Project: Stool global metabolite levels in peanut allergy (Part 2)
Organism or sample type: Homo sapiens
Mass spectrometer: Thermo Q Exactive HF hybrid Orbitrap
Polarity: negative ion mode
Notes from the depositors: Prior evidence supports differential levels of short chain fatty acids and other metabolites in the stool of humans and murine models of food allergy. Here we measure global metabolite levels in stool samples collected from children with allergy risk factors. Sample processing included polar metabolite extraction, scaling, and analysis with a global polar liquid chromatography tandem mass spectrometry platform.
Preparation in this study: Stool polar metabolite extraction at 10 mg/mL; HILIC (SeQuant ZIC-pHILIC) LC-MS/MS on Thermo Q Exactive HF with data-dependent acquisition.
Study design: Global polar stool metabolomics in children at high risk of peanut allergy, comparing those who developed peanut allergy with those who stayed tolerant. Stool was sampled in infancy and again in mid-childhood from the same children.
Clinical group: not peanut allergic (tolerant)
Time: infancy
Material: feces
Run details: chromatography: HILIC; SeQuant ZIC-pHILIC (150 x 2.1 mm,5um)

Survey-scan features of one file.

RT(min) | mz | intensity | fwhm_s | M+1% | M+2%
6.27 | 185.0675 | 2.2e5 | 19 | - | -
6.27 | 115.0756 | 1.5e5 | 27 | - | -
6.27 | 211.0177 | 1.4e5 | 21 | - | -
6.27 | 298.1408 | 1.0e5 | 37 | - | -
6.27 | 243.0509 | 9.6e4 | 17 | - | -
6.27 | 441.1970 | 8.3e4 | 17 | - | -
6.27 | 233.0538 | 7.6e4 | 27 | - | -
6.27 | 220.0951 | 5.6e4 | 9 | - | -
6.27 | 160.7612 | 5.1e4 | 25 | - | -
6.27 | 189.0764 | 4.6e4 | 29 | - | -
6.27 | 204.0331 | 4.4e4 | 20 | - | -
6.27 | 430.1829 | 4.2e4 | 9 | - | -
6.29 | 221.0663 | 1.2e5 | 22 | - | -
6.29 | 215.1033 | 1.2e5 | 37 | - | -
6.29 | 93.0335 | 1.0e5 | 11 | - | -
6.29 | 785.8097 | 1.0e5 | 29 | - | -
6.29 | 73.0189 | 6.2e4 | 19 | - | -
6.29 | 168.0407 | 5.7e4 | 15 | - | -
6.29 | 461.1852 | 5.5e4 | 23 | - | -
6.29 | 101.0236 | 5.1e4 | 23 | - | -
6.29 | 371.1091 | 4.2e4 | 20 | - | -
6.29 | 124.0010 | 3.8e4 | 13 | - | -
6.32 | 258.1459 | 3.1e5 | 44 | - | -
6.32 | 221.0928 | 2.9e5 | 19 | - | -
6.32 | 100.9846 | 1.9e5 | 19 | - | -
6.32 | 144.9748 | 1.8e5 | 11 | - | -
6.32 | 145.0500 | 1.4e5 | 17 | - | -
6.32 | 183.0407 | 9.6e4 | 17 | - | -
6.32 | 143.1071 | 9.6e4 | 16 | - | -
6.32 | 163.0606 | 9.2e4 | 16 | - | -
6.32 | 279.0904 | 8.4e4 | 31 | - | -
6.32 | 179.0685 | 7.7e4 | 30 | - | -
6.32 | 315.1675 | 7.0e4 | 49 | - | -
6.32 | 167.0823 | 6.1e4 | 12 | - | -
6.32 | 136.0807 | 4.7e4 | 9 | - | -
6.32 | 155.0014 | 4.4e4 | 13 | - | -
6.32 | 217.0348 | 4.2e4 | 15 | - | -
6.34 | 372.2139 | 1.6e5 | 28 | 10 | -
6.34 | 124.0068 | 1.5e5 | 17 | - | -
6.34 | 439.2701 | 1.2e5 | 61 | - | -
6.34 | 185.0455 | 8.8e4 | 16 | - | -
6.34 | 866.8359 | 8.0e4 | 36 | 76 | -
6.34 | 947.3621 | 7.0e4 | 10 | - | -
6.34 | 359.1939 | 5.0e4 | 7 | - | -
6.34 | 214.0654 | 5.0e4 | 8 | - | -
6.34 | 183.0659 | 4.6e4 | 11 | - | -
6.34 | 189.0399 | 4.5e4 | 17 | - | -
6.34 | 297.1707 | 4.3e4 | 20 | - | -
6.34 | 139.0505 | 4.1e4 | 11 | - | -
6.34 | 283.1551 | 4.1e4 | 21 | - | -
6.34 | 86.3672 | 3.9e4 | 13 | - | -
6.36 | 259.1187 | 3.4e5 | 26 | 12 | -
6.36 | 155.0457 | 3.2e5 | 19 | - | -
6.36 | 202.1078 | 1.9e5 | 23 | - | -
6.36 | 110.9566 | 1.6e5 | 13 | - | -
6.36 | 187.0606 | 1.3e5 | 34 | - | -
6.36 | 373.1602 | 1.0e5 | 17 | - | -
6.36 | 281.0988 | 1.0e5 | 18 | - | -
6.36 | 156.0662 | 8.6e4 | 19 | - | -
6.36 | 359.1459 | 8.3e4 | 31 | - | -
6.36 | 129.0550 | 5.8e4 | 13 | - | -
6.36 | 98.0238 | 5.3e4 | 20 | - | -
6.36 | 300.1565 | 4.8e4 | 18 | - | -
6.36 | 510.2097 | 4.6e4 | 6 | - | -
6.36 | 166.0506 | 4.5e4 | 16 | - | -
6.36 | 365.1466 | 4.3e4 | 11 | - | -
6.36 | 180.0414 | 4.3e4 | 19 | - | -
6.36 | 77.9462 | 4.1e4 | 13 | - | -
6.39 | 288.1564 | 1.6e5 | 69 | - | -
6.39 | 183.0765 | 1.1e5 | 26 | - | -
6.39 | 345.1777 | 1.1e5 | 29 | - | -
6.39 | 158.0895 | 8.1e4 | 13 | - | -
6.39 | 100.0032 | 4.8e4 | 7 | - | -
6.39 | 111.0554 | 4.6e4 | 8 | - | -
6.39 | 199.5731 | 4.4e4 | 8 | - | -
6.39 | 166.0500 | 4.1e4 | 26 | - | -
6.39 | 105.0549 | 4.0e4 | 19 | - | -
6.39 | 206.1030 | 3.9e4 | 23 | - | -
6.41 | 110.9572 | 2.1e5 | 13 | - | -
6.41 | 130.0866 | 8.8e4 | 21 | - | -
6.41 | 241.0835 | 8.3e4 | 14 | - | -
6.41 | 198.0766 | 7.9e4 | 41 | - | -
6.41 | 371.2664 | 6.9e4 | 11 | - | -
6.41 | 100.0028 | 5.6e4 | 15 | - | -
6.41 | 174.0555 | 4.5e4 | 7 | - | -
6.41 | 281.0698 | 3.9e4 | 27 | - | -
6.43 | 244.1301 | 3.5e5 | 25 | 14 | -
6.43 | 315.1448 | 1.6e5 | 17 | - | -
6.43 | 141.0549 | 1.3e5 | 17 | - | -
6.43 | 183.0412 | 1.1e5 | 7 | - | -
6.43 | 87.0591 | 1.0e5 | 23 | - | -
6.43 | 290.1146 | 9.2e4 | 21 | - | -
6.43 | 188.0926 | 8.0e4 | 15 | - | -
6.43 | 124.0061 | 7.4e4 | 20 | - | -
6.43 | 251.6137 | 4.4e4 | 22 | - | -
6.43 | 336.1564 | 4.3e4 | 13 | - | -
6.43 | 166.0330 | 4.2e4 | 20 | - | -
6.43 | 391.2854 | 4.1e4 | 10 | - | -
6.46 | 144.9749 | 1.6e5 | 6 | - | -
6.46 | 134.0467 | 1.4e5 | 16 | - | -
6.46 | 188.0560 | 1.2e5 | 23 | - | -
6.46 | 222.9914 | 1.2e5 | 15 | - | -
6.46 | 130.0627 | 8.2e4 | 15 | - | -
6.46 | 175.0798 | 8.0e4 | 17 | - | -
6.46 | 231.0866 | 5.6e4 | 20 | - | -
6.46 | 101.0415 | 4.8e4 | 52 | - | -
6.46 | 422.1929 | 4.6e4 | 14 | - | -
6.46 | 107.8845 | 4.0e4 | 16 | - | -
6.46 | 174.1127 | 4.0e4 | 4 | - | -
6.46 | 231.0442 | 3.8e4 | 21 | - | -
6.48 | 372.1562 | 3.7e5 | 26 | - | -
6.48 | 501.2164 | 1.8e5 | 25 | 30 | -
6.48 | 134.0461 | 1.7e5 | 11 | - | -
6.48 | 145.0501 | 1.5e5 | 27 | - | -
6.48 | 229.0978 | 1.3e5 | 36 | - | -
6.48 | 158.0456 | 1.1e5 | 17 | - | -
6.48 | 385.1283 | 9.8e4 | 12 | - | -
6.48 | 159.0294 | 9.5e4 | 20 | - | -
6.48 | 285.1454 | 8.2e4 | 20 | - | -
6.48 | 174.0400 | 6.5e4 | 18 | - | -
6.48 | 198.0770 | 6.3e4 | 31 | - | -
6.48 | 101.0235 | 6.0e4 | 19 | - | -
6.48 | 149.0888 | 5.1e4 | 14 | - | -
6.48 | 282.1109 | 5.1e4 | 19 | - | -
6.48 | 259.0916 | 4.4e4 | 9 | - | -
6.48 | 198.5926 | 4.1e4 | 13 | - | -
6.48 | 259.1493 | 4.0e4 | 37 | - | -
6.48 | 122.0240 | 3.9e4 | 18 | - | -
6.51 | 147.0656 | 3.6e5 | 13 | - | -
6.51 | 197.0564 | 1.6e5 | 20 | - | -
6.51 | 183.0773 | 1.2e5 | 26 | - | -
6.51 | 251.1031 | 7.2e4 | 12 | - | -
6.51 | 215.1286 | 6.2e4 | 15 | - | -
6.51 | 137.0791 | 4.6e4 | 8 | - | -
6.51 | 243.0807 | 4.5e4 | 7 | - | -
6.51 | 146.0810 | 4.1e4 | 10 | - | -
6.51 | 169.0161 | 3.8e4 | 16 | - | -
6.53 | 115.0756 | 1.4e5 | 17 | - | -
6.53 | 131.0707 | 1.4e5 | 13 | - | -
6.53 | 186.0768 | 1.3e5 | 15 | - | -
6.53 | 118.0579 | 8.3e4 | 12 | - | -
6.53 | 168.0219 | 8.2e4 | 4 | - | -
6.53 | 163.0608 | 7.4e4 | 17 | - | -
6.53 | 75.0336 | 6.3e4 | 6 | - | -
6.53 | 270.0673 | 5.6e4 | 10 | - | -
6.53 | 421.2594 | 5.6e4 | 13 | - | -
6.53 | 482.1701 | 5.4e4 | 14 | - | -
6.53 | 299.1863 | 4.9e4 | 13 | - | -
6.53 | 349.1614 | 4.8e4 | 20 | - | -
6.55 | 129.0187 | 3.3e5 | 6 | 8 | -
6.55 | 290.1246 | 2.4e5 | 27 | 14 | -
6.55 | 371.1127 | 1.1e5 | 16 | - | -
6.55 | 866.3333 | 1.0e5 | 74 | - | -
6.55 | 341.1017 | 9.6e4 | 12 | - | -
6.55 | 155.0456 | 9.1e4 | 6 | - | -
6.55 | 284.1216 | 7.8e4 | 17 | - | -
6.55 | 267.1238 | 7.1e4 | 28 | - | -
6.55 | 539.1828 | 5.3e4 | 9 | - | -
6.55 | 225.1127 | 5.2e4 | 31 | - | -
6.55 | 156.0409 | 5.1e4 | 18 | - | -
6.55 | 215.0490 | 4.3e4 | 28 | - | -
6.55 | 217.1079 | 3.9e4 | 15 | - | -
6.55 | 453.2241 | 3.9e4 | 23 | - | -
6.57 | 144.5580 | 2.7e5 | 20 | - | -
6.57 | 114.0553 | 2.4e5 | 22 | - | -
6.57 | 208.0610 | 1.8e5 | 20 | - | -
6.57 | 88.0475 | 1.7e5 | 24 | - | -
6.57 | 88.0394 | 1.4e5 | 26 | - | -
6.57 | 141.0551 | 1.2e5 | 18 | - | -
6.57 | 397.1713 | 1.2e5 | 30 | - | -
6.57 | 143.1071 | 1.1e5 | 19 | - | -
6.57 | 274.1409 | 1.1e5 | 45 | - | -
6.57 | 198.0816 | 8.5e4 | 22 | - | -
6.57 | 210.5925 | 7.3e4 | 25 | - | -
6.57 | 121.0280 | 7.3e4 | 19 | - | -
6.57 | 192.5925 | 7.2e4 | 14 | - | -
6.57 | 157.1220 | 6.4e4 | 10 | - | -
6.57 | 99.0440 | 6.2e4 | 16 | - | -
6.57 | 243.0985 | 5.8e4 | 12 | - | -
6.57 | 101.0780 | 5.0e4 | 45 | - | -
6.57 | 252.0334 | 4.8e4 | 17 | - | -
6.57 | 210.0407 | 4.8e4 | 10 | - | -
6.57 | 167.0141 | 4.6e4 | 16 | - | -
6.57 | 140.0347 | 4.5e4 | 16 | - | -
6.57 | 214.0175 | 4.0e4 | 15 | - | -
6.57 | 212.9974 | 4.0e4 | 7 | - | -
6.57 | 386.1933 | 4.0e4 | 15 | - | -
6.57 | 170.0643 | 3.9e4 | 18 | - | -
6.60 | 207.0877 | 2.1e5 | 25 | - | -
6.60 | 121.0288 | 1.8e5 | 22 | - | -
6.60 | 210.1255 | 1.4e5 | 34 | 32 | -
6.60 | 135.0445 | 1.3e5 | 31 | - | -
6.60 | 84.9500 | 1.2e5 | 12 | - | -
6.60 | 168.0215 | 1.2e5 | 17 | - | -
6.60 | 117.0781 | 9.9e4 | 22 | - | -
6.60 | 115.0394 | 8.9e4 | 19 | - | -
6.60 | 79.9557 | 7.5e4 | 13 | - | -
6.60 | 171.1385 | 7.3e4 | 87 | - | -
6.60 | 333.0431 | 6.7e4 | 12 | - | -
6.60 | 160.4268 | 6.4e4 | 29 | - | -
6.60 | 240.0872 | 6.1e4 | 25 | - | -
6.60 | 226.0827 | 6.0e4 | 18 | - | -
6.60 | 355.0245 | 6.0e4 | 13 | - | -
6.60 | 146.0817 | 5.5e4 | 16 | - | -
6.60 | 397.1285 | 5.5e4 | 16 | - | -
6.60 | 163.0066 | 5.5e4 | 10 | - | -
6.60 | 129.0549 | 5.3e4 | 21 | - | -
6.60 | 457.1494 | 5.3e4 | 15 | - | -
6.60 | 228.0333 | 5.1e4 | 27 | - | -
6.60 | 171.0767 | 4.8e4 | 6 | - | -
6.60 | 174.1130 | 4.6e4 | 20 | - | -
6.60 | 158.0644 | 4.2e4 | 7 | - | -
6.60 | 197.5846 | 3.9e4 | 22 | - | -
6.63 | 143.0707 | 3.6e5 | 23 | - | -
6.63 | 88.0392 | 1.2e5 | 26 | - | -
6.63 | 130.0866 | 9.6e4 | 13 | - | -
6.63 | 145.0694 | 5.6e4 | 13 | - | -
6.63 | 79.9558 | 5.4e4 | 13 | - | -
6.63 | 356.1286 | 5.1e4 | 29 | - | -
6.63 | 136.0810 | 4.4e4 | 16 | - | -
6.63 | 123.9012 | 4.1e4 | 20 | - | -
6.63 | 149.0271 | 3.8e4 | 11 | - | -
6.66 | 238.0719 | 1.5e5 | 27 | - | -
6.66 | 127.0504 | 6.6e4 | 13 | - | -
6.66 | 151.0397 | 5.3e4 | 20 | - | -
6.66 | 156.0411 | 4.1e4 | 12 | - | -
6.66 | 175.0240 | 4.0e4 | 9 | - | -
6.68 | 165.9786 | 3.5e5 | 9 | - | -
6.68 | 166.0569 | 1.8e5 | 10 | - | -
6.68 | 116.0710 | 1.2e5 | 38 | - | -
6.68 | 187.9993 | 8.6e4 | 17 | - | -
6.68 | 171.0770 | 7.1e4 | 13 | - | -
6.68 | 158.0942 | 6.1e4 | 9 | - | -
6.68 | 133.0575 | 5.4e4 | 16 | - | -
6.68 | 80.9640 | 4.7e4 | 17 | - | -
6.68 | 149.9860 | 4.4e4 | 12 | - | -
6.68 | 99.0079 | 4.2e4 | 13 | - | -
6.68 | 126.0550 | 4.1e4 | 13 | - | -
6.68 | 232.1187 | 3.9e4 | 12 | - | -
6.70 | 164.0574 | 3.4e5 | 16 | - | -
6.70 | 93.0002 | 9.4e4 | 19 | - | -
6.70 | 254.1146 | 9.1e4 | 31 | - | -
6.70 | 187.9997 | 8.0e4 | 10 | - | -
6.70 | 141.0662 | 6.6e4 | 6 | - | -
6.70 | 107.0492 | 5.2e4 | 10 | - | -
6.70 | 107.0598 | 5.2e4 | 19 | - | -
6.70 | 92.0206 | 5.2e4 | 31 | - | -
6.70 | 206.1232 | 5.0e4 | 13 | - | -
6.70 | 151.0827 | 4.6e4 | 32 | - | -
6.70 | 199.0717 | 4.3e4 | 22 | - | -
6.73 | 176.0922 | 9.0e4 | 19 | - | -
6.73 | 127.0507 | 7.3e4 | 19 | - | -
6.73 | 184.0612 | 7.2e4 | 30 | - | -
6.73 | 173.0926 | 4.5e4 | 13 | - | -
6.75 | 190.0715 | 1.9e5 | 21 | - | -
6.75 | 117.0773 | 1.1e5 | 22 | - | -
6.75 | 111.0192 | 1.0e5 | 32 | - | -
6.75 | 131.0707 | 8.5e4 | 13 | - | -
6.75 | 115.0448 | 6.1e4 | 19 | - | -
6.75 | 100.0395 | 5.9e4 | 21 | - | -
6.75 | 137.0791 | 5.5e4 | 8 | - | -
6.75 | 125.0349 | 4.4e4 | 31 | - | -
6.77 | 159.0294 | 3.6e5 | 19 | - | -
6.77 | 115.0393 | 8.4e4 | 8 | - | -
6.77 | 245.0929 | 5.7e4 | 19 | - | -
6.77 | 163.0609 | 5.1e4 | 21 | - | -
6.77 | 405.0968 | 4.1e4 | 13 | - | -
6.79 | 187.0720 | 1.4e5 | 22 | - | -
6.79 | 115.0756 | 1.4e5 | 16 | - | -
6.79 | 196.0279 | 6.0e4 | 16 | - | -
6.79 | 91.0544 | 5.9e4 | 30 | - | -
6.79 | 150.0224 | 5.8e4 | 6 | - | -
6.79 | 129.0549 | 5.1e4 | 14 | - | -
6.79 | 171.0773 | 4.4e4 | 17 | - | -
6.79 | 181.0611 | 4.2e4 | 20 | - | -
6.79 | 191.0190 | 4.1e4 | 17 | - | -
6.82 | 141.0664 | 1.5e5 | 13 | - | -
6.82 | 88.0474 | 1.4e5 | 77 | - | -
6.82 | 244.0823 | 6.1e4 | 37 | - | -
6.82 | 184.0612 | 5.3e4 | 43 | - | -
6.82 | 196.0610 | 5.2e4 | 28 | - | -
6.82 | 213.1247 | 4.3e4 | 9 | - | -
6.82 | 236.0560 | 3.9e4 | 22 | - | -
6.85 | 232.0824 | 6.3e4 | 47 | - | -
6.87 | 150.0226 | 8.3e4 | 16 | - | -
6.87 | 170.5464 | 5.9e4 | 9 | - | -
6.87 | 283.2650 | 5.5e4 | 13 | - | -
6.87 | 114.0552 | 5.4e4 | 12 | - | -
6.87 | 213.0882 | 4.0e4 | 11 | - | -
6.89 | 111.0192 | 1.3e5 | 16 | - | -
6.89 | 121.0573 | 7.7e4 | 6 | - | -
6.89 | 178.0177 | 6.9e4 | 19 | - | -
6.89 | 149.9860 | 5.8e4 | 15 | - | -
6.89 | 123.9014 | 5.1e4 | 23 | - | -
6.89 | 137.0237 | 4.7e4 | 26 | - | -
6.89 | 257.0668 | 4.4e4 | 26 | - | -
6.89 | 158.0945 | 4.1e4 | 22 | - | -
6.92 | 215.0228 | 1.6e5 | 18 | - | -
6.92 | 287.1500 | 1.5e5 | 35 | - | -
6.92 | 225.1242 | 1.4e5 | 31 | 15 | -
6.92 | 216.0874 | 1.1e5 | 38 | - | -
6.92 | 165.0552 | 9.9e4 | 101 | - | -
6.92 | 130.0867 | 9.4e4 | 22 | - | -
6.92 | 209.0564 | 8.8e4 | 22 | - | -
6.92 | 90.9704 | 5.3e4 | 32 | - | -
6.92 | 137.0240 | 4.5e4 | 19 | - | -
6.92 | 85.0286 | 4.2e4 | 16 | - | -
6.94 | 152.0347 | 8.9e4 | 20 | - | -
6.94 | 304.1514 | 6.9e4 | 32 | - | -
6.94 | 173.0927 | 6.7e4 | 19 | - | -
6.94 | 160.4270 | 3.9e4 | 15 | - | -
6.94 | 175.0605 | 3.9e4 | 29 | - | -
6.94 | 207.0879 | 3.9e4 | 15 | - | -
6.97 | 173.0450 | 1.0e5 | 34 | - | -
6.97 | 344.1827 | 9.5e4 | 35 | - | -
6.97 | 215.0556 | 7.6e4 | 47 | - | -
6.97 | 243.0621 | 6.8e4 | 38 | - | -
6.97 | 121.0575 | 6.7e4 | 8 | - | -
6.97 | 103.0392 | 6.5e4 | 19 | - | -
6.99 | 194.9965 | 9.4e4 | 19 | - | -
6.99 | 303.1021 | 9.3e4 | 33 | - | -
6.99 | 476.2251 | 6.7e4 | 37 | - | -
6.99 | 115.0394 | 6.1e4 | 44 | - | -
6.99 | 245.1393 | 5.5e4 | 35 | - | -
6.99 | 216.0510 | 4.7e4 | 31 | - | -
6.99 | 317.1969 | 4.3e4 | 36 | - | -
6.99 | 206.0488 | 4.2e4 | 29 | - | -
7.02 | 241.0829 | 2.4e5 | 26 | 14 | -
7.02 | 164.1085 | 1.3e5 | 13 | - | -
7.02 | 112.0397 | 7.9e4 | 25 | - | -
7.02 | 152.0350 | 7.8e4 | 13 | - | -
7.02 | 227.0670 | 7.3e4 | 41 | - | -
7.02 | 85.0284 | 6.5e4 | 26 | - | -
7.04 | 222.0769 | 1.9e5 | 27 | 15 | -
7.04 | 164.0330 | 1.1e5 | 14 | - | -
7.04 | 150.0227 | 7.0e4 | 8 | - | -
7.04 | 154.0506 | 6.2e4 | 23 | - | -
7.04 | 165.0412 | 5.4e4 | 22 | - | -
7.04 | 91.0386 | 5.0e4 | 19 | - | -
7.04 | 111.0318 | 4.9e4 | 16 | - | -
7.04 | 137.0794 | 4.4e4 | 7 | - | -
7.04 | 284.1253 | 4.3e4 | 16 | - | -
7.04 | 500.2249 | 4.1e4 | 48 | - | -
7.04 | 92.0205 | 4.0e4 | 29 | - | -
7.07 | 162.0767 | 1.4e5 | 25 | - | -
7.07 | 188.0562 | 1.1e5 | 28 | - | -
7.07 | 185.0928 | 8.9e4 | 25 | - | -
7.07 | 170.5466 | 6.8e4 | 12 | - | -
7.07 | 388.1515 | 6.8e4 | 28 | - | -
7.07 | 131.0707 | 6.6e4 | 15 | - | -
7.07 | 246.0619 | 6.2e4 | 20 | - | -
7.07 | 181.0613 | 5.6e4 | 19 | - | -
7.07 | 273.0881 | 4.8e4 | 32 | - | -
7.07 | 324.0229 | 4.1e4 | 24 | - | -
7.07 | 372.1774 | 4.0e4 | 37 | - | -
7.07 | 98.0238 | 4.0e4 | 26 | - | -
7.07 | 204.1069 | 3.9e4 | 19 | - | -
7.09 | 135.0303 | 1.1e5 | 8 | - | -
7.09 | 199.1699 | 6.9e4 | 101 | - | -
7.09 | 216.0332 | 6.5e4 | 21 | - | -
7.09 | 147.0447 | 6.4e4 | 12 | - | -
7.09 | 165.0406 | 5.5e4 | 14 | - | -
7.09 | 220.0363 | 5.2e4 | 21 | - | -
7.09 | 151.0828 | 4.2e4 | 22 | - | -
7.09 | 254.0672 | 4.2e4 | 24 | - | -
7.09 | 198.0767 | 4.2e4 | 12 | - | -
7.11 | 116.0709 | 1.0e5 | 32 | - | -
7.11 | 164.1099 | 9.1e4 | 10 | - | -
7.11 | 95.9790 | 5.6e4 | 6 | - | -
7.11 | 211.0727 | 4.6e4 | 13 | - | -
7.14 | 144.0297 | 3.4e5 | 15 | - | -
7.14 | 93.0336 | 2.2e5 | 55 | - | -
7.14 | 96.9688 | 8.6e4 | 72 | - | -
7.14 | 128.0346 | 7.4e4 | 19 | - | -
7.14 | 191.0556 | 6.2e4 | 25 | - | -
7.14 | 162.0484 | 5.9e4 | 8 | - | -
7.14 | 179.0685 | 5.7e4 | 20 | - | -
7.16 | 166.0538 | 2.7e5 | 80 | - | -
7.16 | 142.0503 | 2.0e5 | 13 | - | -
7.16 | 212.0562 | 1.2e5 | 28 | - | -
7.16 | 158.0453 | 1.0e5 | 11 | - | -
7.16 | 121.0288 | 9.9e4 | 12 | - | -
7.16 | 947.3592 | 9.7e4 | 79 | 108 | -
7.16 | 111.0191 | 8.8e4 | 15 | - | -
7.16 | 230.1030 | 6.6e4 | 30 | - | -
7.16 | 189.0334 | 5.9e4 | 27 | - | -
7.16 | 299.1136 | 5.8e4 | 38 | - | -
7.16 | 87.0078 | 5.5e4 | 26 | - | -
7.16 | 114.0553 | 5.2e4 | 34 | - | -
7.16 | 251.1037 | 5.0e4 | 32 | - | -
7.16 | 143.0344 | 4.9e4 | 30 | - | -
7.16 | 214.0717 | 4.6e4 | 8 | - | -
7.16 | 116.0345 | 4.2e4 | 18 | - | -
7.16 | 166.9569 | 4.1e4 | 18 | - | -
7.16 | 172.1010 | 4.1e4 | 21 | - | -
7.16 | 89.0085 | 3.9e4 | 16 | - | -
7.16 | 90.0266 | 3.9e4 | 26 | - | -
7.18 | 129.0550 | 6.7e4 | 16 | - | -
7.21 | 135.0307 | 1.4e5 | 12 | - | -
7.21 | 156.0662 | 7.7e4 | 47 | - | -
